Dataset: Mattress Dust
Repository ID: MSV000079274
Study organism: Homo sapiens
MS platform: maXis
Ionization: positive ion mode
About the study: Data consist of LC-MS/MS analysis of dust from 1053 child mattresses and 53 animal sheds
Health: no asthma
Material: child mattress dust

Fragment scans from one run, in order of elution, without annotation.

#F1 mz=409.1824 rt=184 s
409.1838[490],407.1875[999],350.1871[109],349.1819[260]

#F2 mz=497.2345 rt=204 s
497.2373[247],495.2404[999],439.2418[31],438.2430[40],437.2354[242]

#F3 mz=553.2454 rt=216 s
553.2454[999],497.2435[19],496.2418[84],495.2401[268],437.2335[50]

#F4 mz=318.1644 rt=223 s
259.1531[930],189.0468[700],159.0927[999],132.0844[649]

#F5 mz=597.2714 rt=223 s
597.2711[999],540.2684[47],539.2628[225],481.2517[37]

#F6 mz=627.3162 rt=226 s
627.3183[999],569.3110[94]

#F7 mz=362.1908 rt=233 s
362.1909[999],360.6826[76],360.1845[81],359.6864[125],337.6660[86],315.6566[78],303.1773[98],277.0954[108],233.0712[103],219.0948[88],189.0450[77],177.1129[133],133.0851[79]

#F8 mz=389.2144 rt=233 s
389.2144[999],359.1815[22],348.1694[36],347.1677[203],233.0739[32],149.0257[38]

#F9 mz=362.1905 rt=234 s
362.1893[999],360.1736[326],233.0723[304]

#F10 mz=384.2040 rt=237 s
384.2020[999],382.2108[44],381.6938[82],360.1895[50],331.1761[51],233.0682[64],205.1328[62],178.1156[68],177.1137[49],145.0186[67]

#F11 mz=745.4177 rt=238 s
745.4171[999]

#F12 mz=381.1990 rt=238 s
381.1971[999],359.6815[110],359.1788[220],337.1726[125],321.1143[156],277.0929[164],251.0849[126],245.0644[143],240.1116[191],233.0692[250],227.1023[106],221.1364[115],218.1017[135],205.0851[138],196.0847[164],189.0461[141],183.0794[113],177.1121[139],174.0759[116],139.0513[182],133.0856[184]

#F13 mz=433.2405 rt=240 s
433.2404[999],392.1963[21],391.1931[113],265.0403[13],263.0457[10],261.0425[17],247.0246[11],245.0321[13],227.0199[12],225.0201[11],207.0186[8],199.0208[11],176.9924[8],174.9889[14],170.9972[8],158.9962[11],153.0211[12]

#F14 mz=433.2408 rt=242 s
433.2412[999],391.1913[65]

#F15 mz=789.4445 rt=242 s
789.4416[999],789.3511[48]

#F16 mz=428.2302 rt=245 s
428.2287[999],425.7208[100],425.2202[125],277.0929[43],233.0693[41],177.1087[51],133.0901[85]

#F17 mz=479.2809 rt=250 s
479.2801[999],477.2653[621],436.2227[35],435.2220[106]

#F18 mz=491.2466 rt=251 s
491.2466[999],449.1997[51],434.2410[47],433.2397[188],391.1966[18]

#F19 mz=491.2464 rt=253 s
491.2466[999],450.2004[26],449.1979[70],435.2575[30],434.2445[62],433.2415[317],411.2881[16],391.1985[39]

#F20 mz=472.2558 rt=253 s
472.2564[999],470.7526[44],469.7516[49],469.2402[117],266.2118[45],177.1134[55],145.0178[51]

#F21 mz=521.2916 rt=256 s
521.2908[999],480.2508[26],479.2482[67]

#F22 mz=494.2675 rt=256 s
494.2688[999],492.2517[54],491.7667[71],491.2501[159],433.2380[54],177.1121[83],168.0757[94],144.0780[80],133.0832[62]

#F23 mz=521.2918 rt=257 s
521.2908[999],479.2464[71],271.0547[48]

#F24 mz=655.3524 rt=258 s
655.3478[999],653.3467[132],652.8465[97],652.3487[110],437.2368[60],394.2135[47],349.1828[59],305.1602[62],166.0914[53],133.0868[61]

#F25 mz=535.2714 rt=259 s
535.2705[999],493.2285[38],480.2910[29],479.2813[51],478.2740[67],477.2639[171]

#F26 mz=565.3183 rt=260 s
565.3180[999],524.2708[12],523.2704[50],177.1127[9],133.0863[8]

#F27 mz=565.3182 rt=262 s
565.3183[999],524.2869[29],523.2745[49],133.0878[22]

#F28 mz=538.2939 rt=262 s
538.2946[999],536.2717[149],535.7860[47],535.2725[143],479.2742[40],477.2610[45],177.1101[47],166.0912[41],144.0786[73],133.0869[134]

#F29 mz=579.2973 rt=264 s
579.2965[999],538.2521[16],537.2473[18],523.3034[28],522.2931[62],521.2903[219],479.2488[26]

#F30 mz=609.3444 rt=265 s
609.3445[999],568.3039[18],567.2956[29],547.3188[5],133.0883[12]

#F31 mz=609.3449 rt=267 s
609.3431[999],567.2902[33],177.1129[26]

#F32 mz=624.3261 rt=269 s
624.3259[999],581.2778[140],567.3297[79],566.3248[189],565.3177[449]

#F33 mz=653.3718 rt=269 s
653.3704[999],650.4194[6],612.3280[9],611.3222[27],591.3622[8],221.1377[6],177.1126[9],133.0883[17]

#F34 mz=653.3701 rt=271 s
653.3716[999],611.3150[26],177.1123[18],133.0878[30]

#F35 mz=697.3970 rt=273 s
697.3971[999],694.4421[6],655.3488[11],133.0847[7]

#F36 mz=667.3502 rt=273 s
667.3508[999],610.3370[28],609.3401[51],103.0380[14]

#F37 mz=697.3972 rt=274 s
697.3964[999],655.3439[18],635.3806[16],177.1126[16],133.0856[34]

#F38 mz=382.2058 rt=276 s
382.2047[999],379.6973[109],361.1797[91]

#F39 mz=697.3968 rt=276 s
697.3945[999],133.0870[35]

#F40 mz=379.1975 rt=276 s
379.1978[999],375.2007[115],362.2347[139],357.1872[162],317.1279[117],277.0961[325],273.1046[155],251.0756[156],233.0709[462],218.0977[209],207.0552[158],189.0430[192],186.1358[120],185.1285[307],177.1133[118],163.0280[117],157.0989[170],145.0165[122],144.0821[145],133.0888[112]
